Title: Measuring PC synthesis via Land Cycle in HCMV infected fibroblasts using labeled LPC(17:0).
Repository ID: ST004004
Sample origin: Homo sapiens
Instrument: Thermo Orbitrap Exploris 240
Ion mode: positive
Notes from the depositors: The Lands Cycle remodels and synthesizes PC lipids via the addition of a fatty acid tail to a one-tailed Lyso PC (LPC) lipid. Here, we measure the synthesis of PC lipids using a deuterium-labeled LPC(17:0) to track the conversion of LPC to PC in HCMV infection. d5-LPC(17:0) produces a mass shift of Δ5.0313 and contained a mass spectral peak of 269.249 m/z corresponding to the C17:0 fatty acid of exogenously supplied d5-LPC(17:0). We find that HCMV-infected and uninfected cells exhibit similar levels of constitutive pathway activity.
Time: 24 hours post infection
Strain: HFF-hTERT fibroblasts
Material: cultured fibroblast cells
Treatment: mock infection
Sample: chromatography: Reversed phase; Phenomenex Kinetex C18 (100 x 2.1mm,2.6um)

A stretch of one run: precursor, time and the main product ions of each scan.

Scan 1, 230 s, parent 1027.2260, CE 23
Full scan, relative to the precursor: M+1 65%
main peaks (over 15%): [1027.2268]
other peaks (up to 15%): [129.9382 206.2007 265.7492 412.7042 505.9574 599.1146 784.8953 791.1562 792.1588 793.1620 794.7442 983.1987]

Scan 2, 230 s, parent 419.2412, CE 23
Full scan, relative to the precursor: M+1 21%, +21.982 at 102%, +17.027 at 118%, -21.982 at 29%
main peaks (over 15%): [419.2403]
other peaks (up to 15%): [61.9278 63.9829 68.0692 78.0247 200.8293 243.9276 282.9047 372.2611]

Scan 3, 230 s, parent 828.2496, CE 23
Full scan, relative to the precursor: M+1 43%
main peaks (over 15%): [193.0500 811.2214]
other peaks (up to 15%): [103.9828 137.9634 191.8370 247.8086]

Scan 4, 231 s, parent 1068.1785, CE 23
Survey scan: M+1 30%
main peaks (over 15%): [983.2002]
other peaks (up to 15%): [791.1604 984.2037]

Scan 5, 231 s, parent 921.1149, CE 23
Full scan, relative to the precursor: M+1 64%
main peaks (over 15%): [791.1583]
other peaks (up to 15%): [792.1602 853.1272]

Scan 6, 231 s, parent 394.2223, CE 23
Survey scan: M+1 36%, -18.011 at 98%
main peaks (over 15%): [193.7691 230.9989 244.1907 265.8222 299.7072]

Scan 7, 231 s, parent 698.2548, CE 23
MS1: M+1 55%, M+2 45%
main peaks (over 15%): [80.9476 202.0656 221.0853 225.0442 225.0904 239.0942 251.2208 284.9029 294.2416 295.1049 311.6955 369.1233 374.4490 398.3459 670.2054 694.5420]

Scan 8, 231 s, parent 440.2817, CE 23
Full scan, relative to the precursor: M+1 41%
main peaks (over 15%): [127.9161 234.9551 257.2565 300.8514 311.1289]

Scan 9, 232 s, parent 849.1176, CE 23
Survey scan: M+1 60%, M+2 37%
main peaks (over 15%): [791.1588]
other peaks (up to 15%): [792.1588]

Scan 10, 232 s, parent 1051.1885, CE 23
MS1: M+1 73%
main peaks (over 15%): [791.1595 983.2006]
other peaks (up to 15%): [792.1629 984.2048]

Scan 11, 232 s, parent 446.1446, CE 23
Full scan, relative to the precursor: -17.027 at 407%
main peaks (over 15%): [69.9107 79.0273 207.1285 214.7894 278.0187 409.2985]

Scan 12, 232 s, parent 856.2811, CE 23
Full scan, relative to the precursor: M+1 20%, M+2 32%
main peaks (over 15%): [331.7185 421.1384 582.5503 714.6390]

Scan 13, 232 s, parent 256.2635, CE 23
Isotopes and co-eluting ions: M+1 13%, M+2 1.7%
main peaks (over 15%): [256.2634]

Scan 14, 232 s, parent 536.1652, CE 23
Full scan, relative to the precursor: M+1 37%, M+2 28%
main peaks (over 15%): [62.0799 100.9580 131.1554 133.0115 281.0498 299.0616 402.0148 415.0359 503.1089 530.3011]

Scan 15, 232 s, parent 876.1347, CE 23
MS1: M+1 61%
main peaks (over 15%): [791.1583]
other peaks (up to 15%): [792.1609]

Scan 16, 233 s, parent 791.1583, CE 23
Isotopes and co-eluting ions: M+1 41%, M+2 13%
main peaks (over 15%): [791.1573]

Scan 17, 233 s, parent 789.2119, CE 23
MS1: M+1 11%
main peaks (over 15%): [193.0495 772.1848]
other peaks (up to 15%): [194.0527 195.0546 771.1813]

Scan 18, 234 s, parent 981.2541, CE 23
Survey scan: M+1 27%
main peaks (over 15%): [964.2267]
other peaks (up to 15%): [193.0492 194.0530 385.0915 386.0945 387.0971 791.1583 963.2263]

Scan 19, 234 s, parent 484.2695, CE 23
main peaks (over 15%): [70.1038 87.8723 88.9777 93.0324 329.3165 356.4336 395.0652 457.9666 473.9121 484.2762]

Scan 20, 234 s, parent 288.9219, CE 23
main peaks (over 15%): [67.0918 85.9316 90.9766 93.9797 101.1184 116.0129 165.1259 220.9343 276.9968]

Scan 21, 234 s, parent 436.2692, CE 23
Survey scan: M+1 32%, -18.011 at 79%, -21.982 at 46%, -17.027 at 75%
main peaks (over 15%): [165.9545 257.8272 269.9550 340.9588 413.0214]

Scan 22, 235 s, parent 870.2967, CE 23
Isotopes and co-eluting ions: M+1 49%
main peaks (over 15%): [102.1277]
other peaks (up to 15%): [202.0889 282.7490 416.8493 784.4279]

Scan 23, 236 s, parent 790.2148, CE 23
main peaks (over 15%): [193.0494 772.1837 773.1873]
other peaks (up to 15%): [184.9807 194.0536 232.8393 497.2629]

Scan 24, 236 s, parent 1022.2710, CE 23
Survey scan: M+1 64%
main peaks (over 15%): [1005.2444]
other peaks (up to 15%): [193.0495 385.0909 429.1176 791.1543 1006.2493]

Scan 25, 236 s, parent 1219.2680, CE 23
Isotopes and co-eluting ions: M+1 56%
main peaks (over 15%): [1219.2686]
other peaks (up to 15%): [157.0033 159.2073 231.9312 257.0385 312.7821 355.0937 599.1180 791.1578 792.1596 793.1585 983.1998 984.2060]

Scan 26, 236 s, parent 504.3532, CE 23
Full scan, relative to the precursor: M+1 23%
main peaks (over 15%): [71.9348 289.2817 299.0608 300.0628 406.0605 416.0384 452.9069]

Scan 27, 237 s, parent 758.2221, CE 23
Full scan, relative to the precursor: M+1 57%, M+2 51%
main peaks (over 15%): [221.0846 239.0948 281.0507 299.0618 355.0702 359.0282 415.0370 429.0885 503.1068]
other peaks (up to 15%): [103.9635 136.9475 149.0450 167.0558 225.0431 269.1833 295.1037 317.9262 341.0186 369.1246 467.0782 542.1000 722.6194]

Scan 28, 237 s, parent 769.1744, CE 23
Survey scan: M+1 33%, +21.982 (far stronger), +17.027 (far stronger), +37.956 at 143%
main peaks (over 15%): [193.0494 769.1756]

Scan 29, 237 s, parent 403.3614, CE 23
main peaks (over 15%): [284.2664 403.3610]
other peaks (up to 15%): [55.9144 205.0236 283.2630]

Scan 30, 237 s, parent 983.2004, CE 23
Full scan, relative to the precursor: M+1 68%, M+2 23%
main peaks (over 15%): [983.2003]
